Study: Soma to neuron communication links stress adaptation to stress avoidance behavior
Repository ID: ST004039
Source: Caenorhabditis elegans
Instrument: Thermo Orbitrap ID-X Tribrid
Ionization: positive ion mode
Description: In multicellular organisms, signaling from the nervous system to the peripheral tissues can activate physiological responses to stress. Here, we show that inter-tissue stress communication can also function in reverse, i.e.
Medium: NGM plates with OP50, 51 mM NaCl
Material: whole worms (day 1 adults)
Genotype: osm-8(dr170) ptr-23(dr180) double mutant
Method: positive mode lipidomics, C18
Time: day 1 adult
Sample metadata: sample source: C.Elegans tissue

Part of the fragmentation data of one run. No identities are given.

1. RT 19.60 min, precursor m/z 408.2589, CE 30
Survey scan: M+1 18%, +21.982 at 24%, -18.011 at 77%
#m/z | height
88.1120 | 1000
89.0600 | 742
195.1238 | 739
306.8455 | 624

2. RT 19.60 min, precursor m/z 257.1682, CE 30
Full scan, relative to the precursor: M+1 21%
#m/z | height
76.2962 | 132
85.2721 | 121
112.4517 | 142
175.0909 | 146
215.4607 | 129
257.1688 | 1000

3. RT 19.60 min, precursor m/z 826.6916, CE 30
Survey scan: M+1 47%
#m/z | height
95.0856 | 1000
107.0850 | 798
109.1005 | 782
119.0849 | 694
121.1007 | 944
123.1169 | 758
184.0732 | 595
372.3319 | 704
375.2370 | 661
470.7719 | 546
529.4257 | 900
531.4427 | 802
615.3650 | 624

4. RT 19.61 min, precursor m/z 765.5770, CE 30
#m/z | height
102.1274 | 1000
103.1309 | 60
394.7396 | 58
476.1026 | 70
508.9948 | 68
663.4585 | 82

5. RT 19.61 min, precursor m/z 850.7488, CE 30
#m/z | height
95.0852 | 969
121.1014 | 861
123.1178 | 694
135.1168 | 871
227.1558 | 661
339.2878 | 1000
366.0615 | 697
589.5269 | 960

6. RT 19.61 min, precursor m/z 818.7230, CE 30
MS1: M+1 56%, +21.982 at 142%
#m/z | height
88.1120 | 1000
115.1565 | 168
184.0734 | 348
290.8511 | 155
371.8210 | 139

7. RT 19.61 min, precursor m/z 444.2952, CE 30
#m/z | height
88.1120 | 1000
102.1276 | 542
136.1437 | 246
143.6375 | 281

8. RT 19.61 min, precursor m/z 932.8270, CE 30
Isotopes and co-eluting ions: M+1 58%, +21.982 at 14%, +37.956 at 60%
#m/z | height
119.1072 | 906
197.7697 | 807
576.4725 | 770
589.5276 | 1000

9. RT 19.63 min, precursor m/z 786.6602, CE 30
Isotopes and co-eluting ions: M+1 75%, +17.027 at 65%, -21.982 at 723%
#m/z | height
88.1120 | 610
95.0853 | 542
109.1006 | 411
135.1166 | 362
184.0735 | 951
234.1121 | 356
519.4434 | 1000
529.4229 | 816

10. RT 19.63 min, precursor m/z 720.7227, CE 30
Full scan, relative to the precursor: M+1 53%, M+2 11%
#m/z | height
78.2347 | 98
86.2578 | 114
88.1118 | 1000
126.3462 | 97
170.7863 | 111
632.8784 | 130

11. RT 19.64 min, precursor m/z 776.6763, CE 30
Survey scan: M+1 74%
#m/z | height
89.0596 | 701
133.0865 | 922
184.0735 | 1000
229.1815 | 495

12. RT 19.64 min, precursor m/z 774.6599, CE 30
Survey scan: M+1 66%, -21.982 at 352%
#m/z | height
95.0856 | 728
102.1276 | 1000
107.0857 | 261
109.1005 | 404
121.1012 | 344
123.1164 | 383
135.1164 | 648
146.0332 | 316
146.0486 | 269
184.0737 | 770
385.9188 | 285
533.4582 | 469

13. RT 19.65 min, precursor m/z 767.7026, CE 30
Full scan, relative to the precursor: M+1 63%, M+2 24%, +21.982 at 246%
#m/z | height
184.0732 | 875
229.0801 | 1000
323.1972 | 895
505.4295 | 919
519.4460 | 874
541.4247 | 966
580.0293 | 831

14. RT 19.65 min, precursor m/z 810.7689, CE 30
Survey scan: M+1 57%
#m/z | height
89.9744 | 171
102.1273 | 1000
184.0734 | 294
199.8049 | 197
360.2616 | 165

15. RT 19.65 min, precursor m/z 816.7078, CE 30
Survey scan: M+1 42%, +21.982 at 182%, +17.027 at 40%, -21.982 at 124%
#m/z | height
87.0750 | 325
184.0740 | 1000
307.8159 | 347
352.9725 | 430

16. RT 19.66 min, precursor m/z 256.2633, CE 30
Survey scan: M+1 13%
#m/z | height
169.9275 | 92
194.0094 | 132
238.0169 | 111
256.2636 | 1000

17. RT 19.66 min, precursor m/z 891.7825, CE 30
#m/z | height
118.0488 | 751
162.9810 | 772
173.0131 | 669
184.0732 | 1000
191.2200 | 648
224.9475 | 616
596.1961 | 792

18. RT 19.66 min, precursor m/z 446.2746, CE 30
#m/z | height
88.1118 | 1000
102.1278 | 294
147.6365 | 139
165.7535 | 121
179.2435 | 147
194.1748 | 152
270.4539 | 119

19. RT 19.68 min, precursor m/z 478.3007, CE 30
#m/z | height
88.1118 | 1000

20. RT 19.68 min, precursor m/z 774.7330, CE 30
#m/z | height
93.0699 | 280
95.0854 | 296
121.1009 | 310
184.0742 | 1000
509.4558 | 332

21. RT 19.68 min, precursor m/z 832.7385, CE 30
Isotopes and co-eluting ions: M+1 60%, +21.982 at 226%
#m/z | height
88.1120 | 1000
160.8344 | 345
184.0737 | 565
227.0146 | 328
289.0276 | 321
348.4126 | 354
705.4830 | 353
740.3104 | 302

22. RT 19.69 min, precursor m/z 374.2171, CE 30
#m/z | height
88.1119 | 1000
102.1276 | 677
117.0357 | 483
282.6912 | 453
310.9241 | 378
368.0090 | 402

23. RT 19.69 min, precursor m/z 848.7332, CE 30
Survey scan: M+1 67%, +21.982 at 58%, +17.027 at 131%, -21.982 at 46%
#m/z | height
109.1014 | 1000
164.8203 | 777
446.2254 | 848
561.4875 | 866
620.3507 | 915

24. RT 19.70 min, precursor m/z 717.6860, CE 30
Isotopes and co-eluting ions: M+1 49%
#m/z | height
81.0699 | 325
83.0855 | 555
85.1011 | 228
88.1118 | 224
89.0592 | 191
95.0857 | 420
97.1011 | 377
104.1226 | 167
111.1162 | 218
123.1167 | 213
133.0858 | 201
135.1170 | 344
305.2485 | 198
416.3463 | 180
717.6765 | 1000

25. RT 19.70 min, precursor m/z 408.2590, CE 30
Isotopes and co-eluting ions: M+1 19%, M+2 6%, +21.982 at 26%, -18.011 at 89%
#m/z | height
88.1119 | 969
89.0598 | 978
102.1015 | 743
195.1236 | 1000
254.2397 | 671
371.6803 | 945

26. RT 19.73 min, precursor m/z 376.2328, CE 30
#m/z | height
51.0550 | 271
51.7071 | 277
51.7416 | 268
69.2798 | 330
88.1121 | 1000
100.4004 | 276
153.3406 | 271
157.6030 | 253
189.8055 | 293
231.3091 | 267

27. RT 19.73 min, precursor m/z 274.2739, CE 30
#m/z | height
74.0346 | 105
85.1057 | 113
101.0500 | 133
166.8066 | 108
274.2736 | 1000

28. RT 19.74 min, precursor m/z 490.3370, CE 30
#m/z | height
53.3572 | 167
62.9030 | 168
88.1120 | 1000
102.1276 | 263
238.4772 | 164
313.4541 | 152

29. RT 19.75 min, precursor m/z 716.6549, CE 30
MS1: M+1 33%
#m/z | height
81.0323 | 700
81.0700 | 699
84.8983 | 699
95.0851 | 679
97.1014 | 1000
111.1165 | 892
133.0865 | 738
135.9935 | 692
191.9608 | 768
364.8464 | 715
405.1679 | 792

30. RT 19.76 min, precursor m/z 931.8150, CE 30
#m/z | height
109.1467 | 1000
135.9293 | 894
184.0752 | 964
224.2528 | 784
394.7039 | 817
734.0647 | 924

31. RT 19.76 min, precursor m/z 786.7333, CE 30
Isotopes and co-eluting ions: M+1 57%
#m/z | height
88.1120 | 1000
116.9596 | 244
184.0735 | 603
274.8052 | 233
506.1455 | 308
726.9941 | 234
749.7420 | 239
765.6347 | 240

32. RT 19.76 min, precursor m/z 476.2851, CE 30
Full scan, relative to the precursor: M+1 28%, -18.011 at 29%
#m/z | height
63.9798 | 183
88.1119 | 1000
102.1276 | 387
120.0613 | 206

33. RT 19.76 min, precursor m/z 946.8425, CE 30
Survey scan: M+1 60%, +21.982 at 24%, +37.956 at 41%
#m/z | height
207.9572 | 989
213.8378 | 1000
776.1641 | 865

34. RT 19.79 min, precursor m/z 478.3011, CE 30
#m/z | height
88.1119 | 1000

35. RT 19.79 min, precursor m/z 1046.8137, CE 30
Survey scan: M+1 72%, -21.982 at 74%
#m/z | height
109.1011 | 338
155.8973 | 419
179.1205 | 326
310.3111 | 645
324.3272 | 355
341.3048 | 376
355.3199 | 858
625.5146 | 1000
639.5334 | 854
723.9305 | 428

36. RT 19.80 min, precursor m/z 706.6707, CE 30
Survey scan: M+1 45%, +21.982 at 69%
#m/z | height
106.5229 | 826
124.8493 | 729
221.3937 | 744
279.8645 | 1000

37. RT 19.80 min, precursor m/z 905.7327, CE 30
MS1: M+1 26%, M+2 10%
#m/z | height
95.0856 | 905
105.0692 | 900
107.0857 | 636
109.1006 | 1000
119.0857 | 830
121.1005 | 685
123.1167 | 853
131.0850 | 772
133.1009 | 540
145.1015 | 873
159.1177 | 559
201.1636 | 738
211.1506 | 559
584.4769 | 645

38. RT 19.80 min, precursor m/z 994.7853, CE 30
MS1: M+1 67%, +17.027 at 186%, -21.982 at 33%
#m/z | height
111.9974 | 364
161.8439 | 368
310.3115 | 1000
587.5384 | 490

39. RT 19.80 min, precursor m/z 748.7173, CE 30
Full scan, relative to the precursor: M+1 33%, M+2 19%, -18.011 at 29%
#m/z | height
86.6425 | 55
88.1118 | 1000
95.9493 | 52

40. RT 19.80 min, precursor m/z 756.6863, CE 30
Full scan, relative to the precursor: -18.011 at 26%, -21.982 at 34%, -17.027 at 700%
#m/z | height
88.1116 | 1000
206.8786 | 850
320.8782 | 806

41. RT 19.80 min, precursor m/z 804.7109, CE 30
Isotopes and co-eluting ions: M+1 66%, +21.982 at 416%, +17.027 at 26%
#m/z | height
184.0744 | 1000
472.4223 | 352
770.3610 | 406

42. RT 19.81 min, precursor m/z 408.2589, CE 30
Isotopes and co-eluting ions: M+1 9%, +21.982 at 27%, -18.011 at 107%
#m/z | height
88.1122 | 1000
89.0599 | 742
125.9095 | 427
168.1737 | 469
195.1211 | 602

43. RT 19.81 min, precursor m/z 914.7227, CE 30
#m/z | height
121.1020 | 97
148.0890 | 75
184.0731 | 1000
499.2105 | 79
515.8276 | 81

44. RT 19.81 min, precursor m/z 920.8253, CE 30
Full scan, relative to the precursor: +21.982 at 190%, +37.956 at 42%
#m/z | height
106.6392 | 881
151.3812 | 913
822.9835 | 1000

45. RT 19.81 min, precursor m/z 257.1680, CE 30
#m/z | height
170.9236 | 116
175.0898 | 141
179.2133 | 131
257.1679 | 1000

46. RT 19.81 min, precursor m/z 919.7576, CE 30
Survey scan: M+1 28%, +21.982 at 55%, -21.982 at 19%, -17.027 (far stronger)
#m/z | height
108.0750 | 725
109.8560 | 604
184.0735 | 762
602.5235 | 1000
604.5334 | 957
653.8245 | 633

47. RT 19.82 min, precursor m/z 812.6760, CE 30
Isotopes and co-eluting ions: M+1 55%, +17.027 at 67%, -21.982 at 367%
#m/z | height
99.0837 | 268
184.0723 | 396
547.4756 | 1000
555.4421 | 498

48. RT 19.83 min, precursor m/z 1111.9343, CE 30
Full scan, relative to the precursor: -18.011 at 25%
#m/z | height
582.0295 | 186
603.5343 | 1000
629.7218 | 228
715.4390 | 194

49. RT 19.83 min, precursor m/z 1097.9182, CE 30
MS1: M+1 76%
#m/z | height
148.9975 | 149
368.8430 | 180
371.9929 | 198
492.5250 | 188
603.5356 | 1000

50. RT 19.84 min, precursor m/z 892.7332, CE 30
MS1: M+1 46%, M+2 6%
#m/z | height
95.0855 | 1000
128.8429 | 419
265.1265 | 475
454.3214 | 513
544.9464 | 468
575.4989 | 495
589.5168 | 512

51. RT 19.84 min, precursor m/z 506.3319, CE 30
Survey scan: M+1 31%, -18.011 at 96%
#m/z | height
55.2211 | 107
69.8320 | 134
88.1119 | 1000
92.2916 | 121
132.1893 | 118
419.0089 | 123

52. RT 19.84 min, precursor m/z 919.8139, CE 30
#m/z | height
109.1010 | 1000
176.0242 | 536
184.0736 | 770
509.4602 | 581
601.5244 | 768
604.5463 | 988
677.5055 | 652
696.3590 | 692
772.6953 | 570

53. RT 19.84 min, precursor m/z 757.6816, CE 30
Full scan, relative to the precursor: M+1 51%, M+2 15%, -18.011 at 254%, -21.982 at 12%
#m/z | height
302.9951 | 993
500.4024 | 989
561.9813 | 968
620.5713 | 1000

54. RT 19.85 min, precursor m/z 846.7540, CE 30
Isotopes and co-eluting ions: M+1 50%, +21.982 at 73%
#m/z | height
95.0853 | 569
102.1277 | 1000
184.0726 | 588
236.2616 | 448
242.8383 | 437
433.3588 | 382
705.6718 | 714

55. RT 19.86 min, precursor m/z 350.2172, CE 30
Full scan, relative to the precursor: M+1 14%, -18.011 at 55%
#m/z | height
61.6130 | 967
62.3231 | 922
74.5517 | 1000

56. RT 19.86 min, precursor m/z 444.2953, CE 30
#m/z | height
88.1121 | 1000
102.1278 | 251
260.3135 | 202
276.9765 | 173

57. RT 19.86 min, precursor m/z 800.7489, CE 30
#m/z | height
95.0857 | 610
102.1277 | 427
135.1168 | 355
184.0736 | 916
195.1717 | 278
495.8099 | 299
515.4075 | 313
533.4568 | 469
535.4717 | 1000
547.4743 | 292

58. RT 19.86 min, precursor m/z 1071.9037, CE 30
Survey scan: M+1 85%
#m/z | height
310.3107 | 291
577.5193 | 1000
899.4941 | 190
943.9241 | 191

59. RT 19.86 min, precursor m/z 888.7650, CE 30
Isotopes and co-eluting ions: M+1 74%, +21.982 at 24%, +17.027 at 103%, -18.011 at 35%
#m/z | height
144.2598 | 471
184.0728 | 1000
603.5058 | 580
733.6084 | 419

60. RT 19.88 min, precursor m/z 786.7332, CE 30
#m/z | height
88.1117 | 584
102.1277 | 817
184.0741 | 1000
486.1118 | 308
729.5977 | 265

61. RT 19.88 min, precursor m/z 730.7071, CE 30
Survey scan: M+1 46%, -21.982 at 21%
#m/z | height
82.9792 | 494
111.1168 | 522
130.9446 | 438
339.2879 | 1000
346.2595 | 461
482.3366 | 410
588.2177 | 488

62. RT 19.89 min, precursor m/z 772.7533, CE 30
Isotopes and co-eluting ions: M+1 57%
#m/z | height
88.1119 | 1000
150.5137 | 169
184.0734 | 506
255.3578 | 160
532.2309 | 193

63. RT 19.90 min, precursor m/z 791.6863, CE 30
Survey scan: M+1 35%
#m/z | height
110.9373 | 558
184.0732 | 1000
188.3680 | 519
779.0226 | 524
